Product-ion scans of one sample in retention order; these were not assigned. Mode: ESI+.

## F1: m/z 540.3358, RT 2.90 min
```text
70.013 / 118
86.049 / 220
98.015 / 77
110.029 / 144
120.041 / 129
126.016 / 96
136.039 / 53
155.049 / 58
156.041 / 55
163.006 / 113
183.120 / 560
184.123 / 54
188.041 / 84
195.059 / 98
195.084 / 76
197.101 / 56
211.118 / 432
212.122 / 74
215.114 / 74
227.090 / 61
233.128 / 53
274.087 / 51
308.181 / 163
312.176 / 93
330.189 / 408
331.192 / 62
359.158 / 60
366.123 / 199
427.248 / 999
428.250 / 268
494.181 / 92
522.182 / 55
537.221 / 128
538.201 / 180
538.239 / 220
540.337 / 141
```

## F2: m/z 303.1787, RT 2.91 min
```text
86.048 / 265
105.026 / 373
116.030 / 305
117.030 / 160
119.045 / 578
129.031 / 148
131.047 / 613
143.049 / 276
145.066 / 297
146.061 / 299
155.052 / 354
157.068 / 254
158.084 / 511
159.084 / 184
163.044 / 147
169.070 / 279
174.061 / 158
177.060 / 147
183.087 / 249
185.102 / 156
189.051 / 160
192.074 / 403
197.104 / 187
211.123 / 999
212.126 / 173
216.077 / 140
228.077 / 143
229.099 / 294
231.160 / 146
239.156 / 341
244.074 / 186
258.094 / 173
285.167 / 392
286.092 / 148
301.111 / 171
301.138 / 445
```

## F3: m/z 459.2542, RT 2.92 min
```text
70.013 / 252
80.985 / 57
86.048 / 91
98.015 / 71
98.053 / 65
110.028 / 57
120.040 / 74
126.015 / 136
136.038 / 51
162.056 / 35
163.007 / 47
166.056 / 61
166.091 / 35
167.086 / 38
169.102 / 328
178.055 / 54
190.058 / 67
192.079 / 36
195.060 / 121
195.081 / 65
197.101 / 234
198.103 / 41
204.078 / 40
214.080 / 32
221.076 / 35
221.103 / 45
232.073 / 37
263.119 / 999
264.121 / 205
360.179 / 828
361.183 / 215
362.184 / 36
440.167 / 32
456.199 / 144
457.199 / 178
459.250 / 108
```

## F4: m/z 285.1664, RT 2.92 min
```text
105.026 / 626
107.043 / 353
108.003 / 395
119.044 / 335
126.090 / 634
131.047 / 468
134.022 / 323
140.107 / 911
143.048 / 402
145.065 / 570
148.041 / 298
149.071 / 360
157.067 / 376
160.043 / 395
169.070 / 670
172.045 / 372
173.072 / 292
174.061 / 370
183.086 / 845
195.064 / 373
208.074 / 304
211.122 / 472
212.045 / 289
226.063 / 393
229.099 / 339
239.157 / 648
240.081 / 544
241.085 / 309
242.061 / 415
242.094 / 468
256.075 / 316
267.093 / 375
268.081 / 504
268.102 / 663
283.092 / 622
283.125 / 999
```

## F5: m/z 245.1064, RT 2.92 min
```text
98.014 / 212
108.002 / 203
111.998 / 249
120.041 / 949
122.021 / 197
130.028 / 199
132.042 / 202
133.038 / 252
136.039 / 258
144.044 / 310
146.025 / 413
148.041 / 189
154.040 / 999
158.061 / 299
160.043 / 433
162.057 / 293
172.044 / 268
172.081 / 315
174.060 / 217
184.047 / 200
186.062 / 266
187.066 / 198
188.041 / 521
188.077 / 228
200.044 / 235
200.080 / 283
201.078 / 203
202.059 / 638
216.077 / 255
226.063 / 242
228.076 / 214
229.050 / 324
229.081 / 190
243.097 / 349
243.129 / 205
245.109 / 428
```

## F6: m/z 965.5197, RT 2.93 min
```text
132.063 / 70
145.013 / 77
159.060 / 45
163.007 / 115
163.029 / 54
177.025 / 49
211.116 / 63
211.143 / 106
229.131 / 76
239.156 / 65
240.075 / 47
267.154 / 55
285.168 / 999
286.169 / 192
303.179 / 395
304.183 / 106
338.195 / 48
358.151 / 50
361.185 / 47
406.193 / 62
440.243 / 143
483.193 / 51
491.237 / 43
525.305 / 54
540.331 / 44
557.251 / 101
560.183 / 43
564.268 / 48
565.286 / 212
566.290 / 48
668.363 / 45
962.321 / 64
962.399 / 110
962.443 / 159
963.352 / 69
963.441 / 183
```

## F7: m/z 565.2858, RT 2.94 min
```text
86.049 / 43
110.029 / 999
111.033 / 78
120.040 / 28
130.027 / 36
138.029 / 26
155.059 / 665
156.045 / 51
156.059 / 51
159.058 / 964
160.062 / 98
163.006 / 26
170.029 / 26
184.070 / 27
187.059 / 76
195.060 / 35
197.100 / 70
211.119 / 29
222.080 / 29
224.096 / 36
279.105 / 58
296.134 / 122
307.106 / 38
324.131 / 126
341.157 / 79
391.201 / 26
411.192 / 41
419.195 / 28
520.264 / 214
521.266 / 86
548.263 / 90
549.262 / 38
562.231 / 51
562.277 / 49
563.252 / 60
565.287 / 535
```

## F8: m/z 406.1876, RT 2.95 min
```text
86.049 / 241
112.069 / 105
119.008 / 90
120.040 / 249
124.035 / 72
132.064 / 130
136.038 / 999
137.023 / 80
137.041 / 168
139.051 / 95
141.031 / 88
147.055 / 73
149.035 / 159
150.057 / 140
151.049 / 70
152.072 / 130
153.030 / 81
162.058 / 69
163.006 / 98
180.072 / 93
188.042 / 79
190.059 / 80
195.058 / 124
202.060 / 130
209.101 / 87
228.079 / 77
231.100 / 135
234.137 / 140
247.086 / 409
258.090 / 88
261.140 / 78
261.174 / 86
263.153 / 88
390.156 / 83
404.154 / 309
404.197 / 269
```

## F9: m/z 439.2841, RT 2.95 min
```text
70.013 / 235
80.985 / 66
86.049 / 159
96.000 / 62
98.014 / 90
110.028 / 106
115.046 / 70
120.041 / 221
126.015 / 86
136.039 / 114
137.021 / 69
150.058 / 78
155.120 / 117
162.058 / 53
163.005 / 59
166.065 / 78
167.122 / 94
177.024 / 64
178.055 / 55
183.119 / 287
195.059 / 91
195.084 / 72
197.102 / 52
211.119 / 269
212.123 / 63
229.131 / 999
230.134 / 108
231.092 / 55
323.160 / 64
326.193 / 717
327.195 / 127
394.156 / 62
422.157 / 59
436.171 / 97
437.175 / 201
437.205 / 201
```

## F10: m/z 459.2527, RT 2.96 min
```text
70.013 / 205
80.985 / 72
83.996 / 73
86.049 / 115
96.000 / 72
98.052 / 76
100.066 / 106
110.029 / 106
120.041 / 151
126.016 / 141
137.023 / 142
142.049 / 61
156.044 / 72
163.006 / 244
164.043 / 63
166.056 / 59
169.103 / 295
178.056 / 81
183.119 / 88
186.092 / 59
190.057 / 67
195.058 / 217
195.085 / 83
197.101 / 236
210.093 / 64
230.094 / 62
263.119 / 999
264.121 / 183
297.143 / 59
360.180 / 708
361.183 / 198
440.167 / 83
440.196 / 62
456.201 / 236
457.196 / 384
459.250 / 133
```

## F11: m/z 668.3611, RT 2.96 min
```text
70.013 / 127
86.048 / 146
110.028 / 269
120.041 / 102
129.065 / 79
159.058 / 123
163.007 / 189
177.024 / 126
183.119 / 78
184.079 / 154
195.054 / 101
201.094 / 124
211.118 / 100
212.078 / 697
213.076 / 143
227.081 / 75
229.099 / 74
229.131 / 999
230.133 / 131
244.109 / 77
245.107 / 90
257.113 / 89
258.089 / 209
267.132 / 110
309.135 / 130
325.171 / 79
326.157 / 124
343.185 / 95
407.160 / 140
440.242 / 464
441.244 / 149
650.252 / 74
665.265 / 214
665.320 / 252
666.265 / 401
666.310 / 336
```

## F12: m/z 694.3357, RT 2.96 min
```text
86.049 / 135
110.029 / 915
155.059 / 532
156.043 / 817
159.059 / 999
160.061 / 129
163.006 / 211
183.120 / 88
197.100 / 84
201.097 / 74
211.118 / 87
240.074 / 368
285.101 / 109
296.134 / 71
324.131 / 143
325.114 / 86
341.158 / 168
342.145 / 218
353.168 / 142
356.140 / 80
373.165 / 87
398.193 / 82
431.195 / 141
511.261 / 76
539.256 / 86
560.246 / 73
565.283 / 94
648.328 / 84
676.316 / 107
677.309 / 112
678.298 / 73
691.277 / 264
691.340 / 357
692.289 / 332
692.337 / 362
694.336 / 919
```

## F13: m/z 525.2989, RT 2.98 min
```text
86.048 / 299
95.999 / 60
110.029 / 999
111.031 / 68
120.041 / 59
129.063 / 31
136.038 / 42
138.028 / 42
156.043 / 72
158.084 / 184
163.006 / 51
166.030 / 75
172.102 / 61
181.077 / 63
186.084 / 47
195.060 / 35
209.077 / 151
214.082 / 80
223.130 / 71
227.090 / 978
228.094 / 111
229.132 / 43
234.099 / 56
235.123 / 38
237.136 / 34
251.128 / 75
265.135 / 35
334.092 / 37
340.183 / 80
366.124 / 33
436.249 / 107
522.204 / 115
522.256 / 57
522.300 / 65
523.217 / 133
525.298 / 276
```

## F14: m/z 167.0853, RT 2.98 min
```text
80.997 / 35
83.013 / 24
91.007 / 45
95.015 / 106
96.023 / 23
97.030 / 63
107.020 / 25
107.999 / 22
108.985 / 23
109.010 / 97
109.034 / 266
110.016 / 51
110.041 / 40
111.012 / 61
115.013 / 41
120.040 / 40
121.036 / 29
122.020 / 29
122.043 / 34
123.017 / 50
123.053 / 78
124.024 / 123
125.031 / 67
133.014 / 91
133.039 / 41
136.039 / 34
137.034 / 999
138.041 / 546
139.002 / 37
139.044 / 46
148.041 / 78
150.053 / 25
151.052 / 60
152.059 / 382
165.040 / 23
167.086 / 161
```

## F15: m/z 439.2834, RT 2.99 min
```text
70.014 / 241
80.984 / 82
86.048 / 285
98.014 / 123
116.030 / 138
120.041 / 163
126.016 / 128
126.089 / 148
134.021 / 80
136.039 / 90
137.024 / 85
150.056 / 73
154.052 / 75
155.119 / 88
162.057 / 74
163.006 / 103
164.039 / 78
166.061 / 102
167.123 / 164
176.042 / 101
178.056 / 113
181.067 / 77
183.119 / 497
192.077 / 75
200.043 / 79
204.075 / 80
211.119 / 486
229.131 / 999
230.135 / 155
244.075 / 76
326.194 / 650
327.197 / 113
380.137 / 87
436.174 / 132
437.171 / 314
437.202 / 297
```

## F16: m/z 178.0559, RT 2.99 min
```text
88.991 / 141
91.009 / 179
103.012 / 195
106.021 / 178
107.020 / 176
108.002 / 143
117.015 / 265
118.023 / 184
120.041 / 493
121.036 / 759
122.044 / 419
123.029 / 155
132.008 / 230
132.042 / 279
133.014 / 622
134.023 / 999
135.054 / 244
136.038 / 224
136.062 / 813
145.042 / 145
146.026 / 457
146.047 / 227
147.032 / 396
147.056 / 606
148.040 / 729
148.079 / 154
149.045 / 156
150.019 / 431
150.056 / 139
158.028 / 138
160.042 / 394
161.074 / 169
163.029 / 178
176.040 / 401
176.076 / 342
178.055 / 516
```

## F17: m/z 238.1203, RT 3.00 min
```text
91.008 / 60
108.038 / 65
120.043 / 86
122.020 / 88
123.017 / 73
123.052 / 66
126.016 / 73
134.021 / 68
134.056 / 63
135.053 / 135
136.038 / 77
137.036 / 63
144.045 / 75
147.055 / 101
148.041 / 158
149.074 / 64
150.020 / 117
150.057 / 127
151.015 / 57
151.054 / 69
162.057 / 90
163.057 / 63
164.074 / 98
176.040 / 87
176.076 / 268
177.108 / 114
178.092 / 999
179.094 / 148
190.057 / 137
191.092 / 56
194.054 / 74
197.059 / 83
218.089 / 72
220.109 / 59
221.106 / 80
236.106 / 71
```

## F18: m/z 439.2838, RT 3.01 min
```text
70.013 / 253
80.985 / 73
86.048 / 203
98.016 / 53
116.029 / 239
120.041 / 89
126.017 / 64
126.090 / 92
136.039 / 82
137.024 / 50
150.056 / 61
155.120 / 67
162.057 / 52
163.007 / 71
167.121 / 63
170.087 / 52
176.077 / 49
183.120 / 999
184.123 / 129
188.042 / 61
190.057 / 66
195.057 / 47
195.083 / 46
211.119 / 973
212.121 / 120
229.131 / 579
230.135 / 95
324.212 / 79
326.193 / 293
327.198 / 51
420.140 / 50
422.156 / 63
436.179 / 65
437.170 / 227
437.197 / 178
439.280 / 96
```

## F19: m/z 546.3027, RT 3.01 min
```text
72.030 / 15
84.033 / 40
86.049 / 33
98.052 / 17
110.029 / 36
120.040 / 29
136.037 / 23
147.008 / 21
150.057 / 19
154.089 / 15
163.006 / 36
177.024 / 26
183.120 / 17
184.076 / 15
195.060 / 166
195.086 / 18
197.100 / 19
211.118 / 34
234.091 / 17
239.089 / 16
253.103 / 15
262.089 / 18
263.119 / 29
286.090 / 15
295.150 / 19
309.166 / 18
313.165 / 43
366.231 / 276
367.234 / 69
384.242 / 218
385.246 / 57
526.215 / 16
530.196 / 19
543.239 / 37
544.214 / 89
546.304 / 999
```

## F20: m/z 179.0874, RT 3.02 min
```text
83.000 / 206
91.007 / 84
94.019 / 132
106.024 / 85
107.016 / 115
108.027 / 100
111.002 / 688
117.017 / 80
121.037 / 772
122.021 / 77
122.042 / 176
123.029 / 99
132.043 / 76
133.038 / 87
134.022 / 138
134.055 / 93
135.027 / 93
135.055 / 390
136.062 / 999
137.070 / 84
139.002 / 807
139.040 / 116
145.039 / 76
146.025 / 75
146.050 / 142
147.032 / 85
147.055 / 146
148.040 / 71
149.072 / 73
150.056 / 133
161.075 / 170
162.057 / 86
163.046 / 102
164.072 / 201
165.084 / 105
179.088 / 140
```

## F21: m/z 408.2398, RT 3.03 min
```text
70.014 / 95
80.984 / 434
83.996 / 95
86.049 / 195
95.998 / 77
110.027 / 100
120.040 / 144
136.039 / 999
137.039 / 100
141.031 / 79
148.040 / 78
150.057 / 983
151.056 / 84
152.072 / 90
154.088 / 231
163.006 / 86
177.025 / 112
181.059 / 106
183.120 / 74
195.058 / 103
202.059 / 108
204.097 / 83
216.095 / 144
228.077 / 76
230.063 / 72
230.093 / 74
232.077 / 77
244.078 / 72
246.094 / 79
247.084 / 286
263.156 / 184
362.128 / 99
406.162 / 379
406.215 / 249
406.288 / 101
408.239 / 194
```

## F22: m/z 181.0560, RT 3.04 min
```text
79.004 / 28
83.001 / 189
91.008 / 74
93.024 / 37
94.023 / 17
95.004 / 18
96.983 / 70
105.001 / 23
107.008 / 25
109.020 / 17
111.002 / 640
111.038 / 20
112.006 / 52
115.012 / 22
117.030 / 22
121.035 / 74
122.020 / 16
122.042 / 30
124.035 / 16
124.985 / 18
125.020 / 43
135.007 / 59
135.053 / 42
136.063 / 75
137.068 / 15
139.003 / 999
139.039 / 132
140.006 / 89
150.057 / 20
161.075 / 19
162.059 / 20
163.045 / 28
163.093 / 16
164.073 / 19
179.088 / 23
181.056 / 496
```

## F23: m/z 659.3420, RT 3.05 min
```text
70.014 / 57
86.048 / 44
120.041 / 176
141.067 / 233
156.044 / 48
163.007 / 36
169.066 / 366
170.068 / 31
199.080 / 166
203.111 / 27
217.109 / 72
227.079 / 403
228.084 / 31
229.094 / 133
230.095 / 25
245.106 / 102
247.109 / 75
253.108 / 47
298.139 / 74
309.163 / 35
316.150 / 83
326.159 / 54
344.169 / 999
345.173 / 171
346.171 / 39
374.158 / 29
413.208 / 37
491.247 / 123
492.252 / 35
542.259 / 34
588.298 / 46
640.240 / 26
656.266 / 93
656.318 / 67
657.317 / 111
659.342 / 355
```

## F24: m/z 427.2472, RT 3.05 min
```text
80.985 / 28
83.996 / 67
86.049 / 999
87.053 / 48
98.052 / 25
120.040 / 43
129.029 / 31
136.038 / 25
141.029 / 49
152.074 / 30
154.088 / 45
156.069 / 30
166.055 / 27
169.102 / 49
177.027 / 24
181.056 / 23
183.120 / 94
195.060 / 44
197.101 / 755
198.105 / 105
199.155 / 34
203.113 / 267
204.117 / 25
211.119 / 54
225.099 / 120
226.101 / 27
231.146 / 54
233.142 / 40
267.129 / 60
310.199 / 29
313.139 / 40
328.209 / 88
338.195 / 36
424.170 / 34
425.168 / 79
425.204 / 78
```

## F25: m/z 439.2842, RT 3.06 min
```text
70.013 / 285
86.048 / 511
96.000 / 548
110.029 / 415
116.029 / 202
120.040 / 504
136.038 / 185
146.025 / 367
150.057 / 203
152.036 / 194
154.125 / 167
155.120 / 131
163.008 / 200
167.122 / 181
176.041 / 133
183.119 / 999
184.123 / 142
189.068 / 146
190.057 / 135
195.060 / 216
197.104 / 131
202.059 / 139
203.042 / 127
211.119 / 893
216.074 / 162
218.058 / 168
229.132 / 562
297.142 / 227
326.194 / 282
420.136 / 164
422.150 / 168
436.171 / 231
436.234 / 138
437.167 / 517
437.208 / 388
437.232 / 375
```

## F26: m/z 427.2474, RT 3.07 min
```text
70.013 / 64
80.985 / 64
83.996 / 79
84.033 / 53
86.048 / 999
87.052 / 68
98.051 / 52
120.040 / 73
129.028 / 52
136.038 / 69
138.090 / 49
140.107 / 69
154.089 / 134
159.035 / 54
166.056 / 68
169.104 / 65
183.120 / 193
195.060 / 114
197.101 / 652
198.106 / 57
203.112 / 224
211.118 / 102
216.098 / 231
225.100 / 121
233.142 / 55
267.132 / 79
269.111 / 74
313.144 / 53
328.209 / 116
408.140 / 61
409.165 / 54
410.143 / 81
424.171 / 89
425.171 / 182
425.197 / 154
425.232 / 104
```

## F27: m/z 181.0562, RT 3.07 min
```text
83.002 / 164
91.008 / 77
95.005 / 61
95.999 / 60
108.025 / 51
108.039 / 63
109.034 / 55
111.002 / 574
115.013 / 52
120.040 / 79
121.036 / 292
122.023 / 87
122.043 / 106
123.027 / 90
126.017 / 52
134.023 / 86
134.057 / 66
135.031 / 64
135.052 / 185
136.064 / 65
137.021 / 76
138.023 / 50
138.055 / 119
139.003 / 999
139.039 / 102
141.023 / 58
144.045 / 52
147.030 / 51
150.057 / 190
151.061 / 85
161.075 / 64
162.059 / 95
163.088 / 67
164.072 / 89
179.087 / 101
181.056 / 517
```

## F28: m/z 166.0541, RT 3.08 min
```text
79.006 / 24
80.001 / 46
81.009 / 26
94.019 / 35
95.999 / 32
103.011 / 30
104.005 / 82
105.014 / 74
108.001 / 42
109.010 / 294
109.033 / 37
110.017 / 90
120.005 / 21
120.041 / 37
122.021 / 65
122.049 / 23
123.006 / 58
123.029 / 42
123.051 / 40
124.036 / 219
125.038 / 24
133.014 / 683
134.018 / 40
137.035 / 27
140.036 / 37
146.024 / 41
147.030 / 27
148.041 / 999
149.046 / 108
149.075 / 26
151.028 / 121
151.053 / 41
152.061 / 50
164.041 / 31
164.074 / 40
166.055 / 327
```

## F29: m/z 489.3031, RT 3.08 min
```text
70.013 / 97
83.996 / 40
84.032 / 65
86.049 / 111
98.052 / 51
110.028 / 65
120.040 / 64
137.024 / 59
138.091 / 41
141.030 / 94
150.057 / 44
152.073 / 452
153.074 / 64
163.006 / 59
166.055 / 55
180.072 / 376
181.074 / 62
181.104 / 46
183.119 / 59
189.026 / 38
195.059 / 70
197.101 / 49
202.060 / 41
209.104 / 118
227.115 / 71
228.117 / 45
235.121 / 46
242.127 / 46
258.092 / 38
344.220 / 44
390.231 / 82
486.167 / 53
486.208 / 90
487.204 / 133
487.242 / 96
489.302 / 999
```

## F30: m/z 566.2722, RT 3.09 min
```text
70.013 / 91
80.985 / 95
86.049 / 199
110.029 / 974
120.039 / 120
136.039 / 108
152.071 / 91
155.058 / 325
156.043 / 889
157.046 / 94
159.059 / 999
160.062 / 158
163.009 / 130
181.139 / 205
183.120 / 97
195.059 / 155
197.102 / 212
198.097 / 94
211.119 / 164
215.116 / 85
225.135 / 131
226.095 / 154
229.132 / 89
243.115 / 82
244.110 / 101
296.132 / 86
307.110 / 86
324.131 / 102
325.120 / 90
342.144 / 110
520.262 / 189
563.241 / 216
563.338 / 131
564.237 / 450
564.333 / 340
566.271 / 600
```

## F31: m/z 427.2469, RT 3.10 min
```text
83.995 / 98
86.049 / 999
96.001 / 80
98.051 / 67
120.041 / 145
140.070 / 66
150.020 / 64
154.090 / 112
157.100 / 148
166.059 / 57
183.120 / 72
185.098 / 145
188.045 / 58
190.058 / 73
192.074 / 56
195.060 / 135
197.101 / 635
198.105 / 67
199.153 / 59
203.113 / 231
214.047 / 95
216.099 / 68
225.100 / 100
231.089 / 77
235.123 / 71
267.129 / 210
268.133 / 56
281.130 / 148
282.135 / 97
313.140 / 189
408.173 / 56
410.156 / 62
424.167 / 84
424.205 / 79
425.169 / 252
425.207 / 180
```

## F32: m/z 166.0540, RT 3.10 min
```text
80.000 / 32
91.008 / 33
94.019 / 27
95.002 / 26
95.999 / 31
104.006 / 66
105.013 / 85
106.023 / 29
108.002 / 45
109.010 / 189
110.017 / 82
120.041 / 63
121.034 / 37
122.020 / 43
122.045 / 37
123.007 / 37
123.050 / 37
123.998 / 28
124.037 / 207
125.035 / 27
133.014 / 583
134.018 / 43
136.037 / 25
137.046 / 29
138.017 / 26
138.043 / 27
140.033 / 35
146.024 / 22
147.034 / 44
148.041 / 999
149.045 / 73
149.071 / 43
151.028 / 73
152.062 / 27
164.078 / 31
166.054 / 268
```

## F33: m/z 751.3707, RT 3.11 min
```text
70.013 / 101
86.048 / 129
110.028 / 190
120.040 / 165
136.039 / 222
163.007 / 226
166.055 / 290
169.103 / 199
181.067 / 115
195.059 / 117
197.100 / 267
209.067 / 115
233.106 / 282
261.103 / 558
263.119 / 707
264.121 / 121
325.137 / 96
326.157 / 598
327.155 / 116
342.166 / 115
360.180 / 271
361.185 / 146
374.158 / 98
383.217 / 221
392.168 / 108
449.228 / 98
461.235 / 186
489.230 / 852
490.235 / 289
588.304 / 101
748.265 / 267
748.335 / 261
748.387 / 346
749.303 / 319
749.375 / 359
751.371 / 999
```

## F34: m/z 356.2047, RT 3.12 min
```text
80.985 / 250
83.995 / 154
86.048 / 999
95.999 / 182
98.051 / 175
108.003 / 131
120.042 / 128
122.057 / 125
129.029 / 153
132.064 / 146
136.037 / 162
137.022 / 152
163.090 / 128
188.043 / 160
190.059 / 144
197.100 / 509
199.154 / 177
214.058 / 144
226.073 / 286
234.087 / 123
244.078 / 175
281.111 / 123
282.100 / 124
296.111 / 151
298.089 / 140
308.111 / 150
310.124 / 126
311.122 / 133
311.160 / 122
312.108 / 174
338.129 / 214
339.129 / 147
340.108 / 129
340.142 / 125
354.122 / 765
354.157 / 810
```

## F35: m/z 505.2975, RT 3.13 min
```text
70.013 / 106
80.985 / 38
83.000 / 43
86.049 / 35
95.999 / 28
127.048 / 19
141.029 / 70
152.072 / 615
153.076 / 58
155.048 / 84
170.085 / 25
180.072 / 473
181.076 / 57
181.104 / 22
183.120 / 89
197.101 / 21
209.102 / 112
210.105 / 22
211.118 / 55
231.147 / 25
240.148 / 57
268.149 / 20
285.175 / 34
293.168 / 25
322.159 / 21
328.209 / 53
360.217 / 34
395.182 / 23
406.225 / 126
407.229 / 29
410.258 / 33
502.185 / 27
502.223 / 24
503.207 / 31
503.280 / 20
505.298 / 999
```

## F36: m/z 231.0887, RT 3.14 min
```text
103.010 / 56
115.013 / 55
118.025 / 49
121.036 / 353
128.023 / 51
144.044 / 47
146.026 / 64
147.009 / 49
147.032 / 55
148.041 / 51
156.046 / 48
159.058 / 81
160.042 / 99
162.025 / 48
167.052 / 46
171.052 / 75
172.045 / 85
173.036 / 47
173.051 / 65
174.034 / 67
174.059 / 82
176.040 / 47
186.062 / 125
187.064 / 93
188.074 / 77
189.060 / 86
190.034 / 92
199.059 / 244
200.040 / 56
201.031 / 95
214.059 / 106
215.056 / 999
216.063 / 528
217.065 / 82
229.111 / 64
231.087 / 733
```

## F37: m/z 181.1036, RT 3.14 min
```text
70.012 / 21
80.986 / 12
83.000 / 15
91.008 / 24
95.015 / 142
96.020 / 12
107.016 / 13
108.026 / 13
109.033 / 149
110.042 / 34
111.002 / 42
111.049 / 189
118.023 / 18
119.031 / 13
120.041 / 18
121.036 / 31
122.018 / 14
122.043 / 21
123.017 / 45
124.023 / 26
125.031 / 43
133.035 / 13
136.038 / 13
137.034 / 83
137.071 / 13
138.042 / 999
139.003 / 70
139.050 / 583
140.053 / 37
141.020 / 24
147.056 / 12
151.053 / 13
162.056 / 20
166.079 / 26
169.022 / 15
181.103 / 162
```

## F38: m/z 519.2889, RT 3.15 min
```text
70.014 / 74
83.996 / 69
86.050 / 263
101.026 / 104
110.029 / 752
120.041 / 999
121.043 / 147
136.040 / 105
148.040 / 69
150.022 / 62
150.056 / 113
152.072 / 228
156.043 / 82
163.006 / 232
165.070 / 283
166.090 / 60
180.072 / 196
195.058 / 85
197.102 / 106
202.062 / 70
209.076 / 132
227.090 / 579
230.094 / 65
231.088 / 72
233.141 / 141
244.077 / 64
261.104 / 309
262.103 / 62
276.116 / 344
278.131 / 217
279.147 / 61
389.170 / 91
407.221 / 156
434.233 / 96
516.226 / 188
517.225 / 239
```

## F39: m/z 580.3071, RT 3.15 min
```text
80.985 / 82
86.049 / 195
110.028 / 189
120.040 / 133
136.039 / 97
155.085 / 94
156.045 / 64
159.059 / 144
163.004 / 76
170.061 / 251
183.083 / 412
183.119 / 82
184.086 / 78
195.058 / 82
195.157 / 152
197.101 / 999
198.105 / 116
207.086 / 66
211.083 / 168
225.099 / 578
226.098 / 79
228.111 / 300
239.154 / 92
296.180 / 157
339.153 / 79
357.166 / 71
407.221 / 549
408.222 / 139
452.244 / 556
453.247 / 173
536.268 / 77
563.276 / 93
577.261 / 230
577.327 / 138
578.239 / 303
578.338 / 177
```

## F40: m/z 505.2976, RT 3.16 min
```text
70.013 / 91
80.985 / 32
83.001 / 29
86.048 / 28
95.999 / 39
120.041 / 18
125.031 / 14
141.029 / 64
149.072 / 12
152.073 / 527
153.076 / 54
155.049 / 14
158.084 / 18
180.072 / 317
181.075 / 37
181.103 / 25
183.120 / 61
197.100 / 15
209.102 / 96
210.105 / 17
211.118 / 38
216.097 / 20
231.146 / 18
247.122 / 18
293.168 / 15
328.209 / 34
360.216 / 35
394.224 / 20
395.182 / 38
406.224 / 139
407.227 / 35
502.193 / 21
503.177 / 19
503.220 / 26
503.279 / 14
505.298 / 999
```

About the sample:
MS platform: impact HD
Material: ground coffee culture extract
Run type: medium control
Time: day 0
Extract: 50% methanol in water
Dataset: Paenibacillus and Pseudomonas | coffee culture | MS POS
Repository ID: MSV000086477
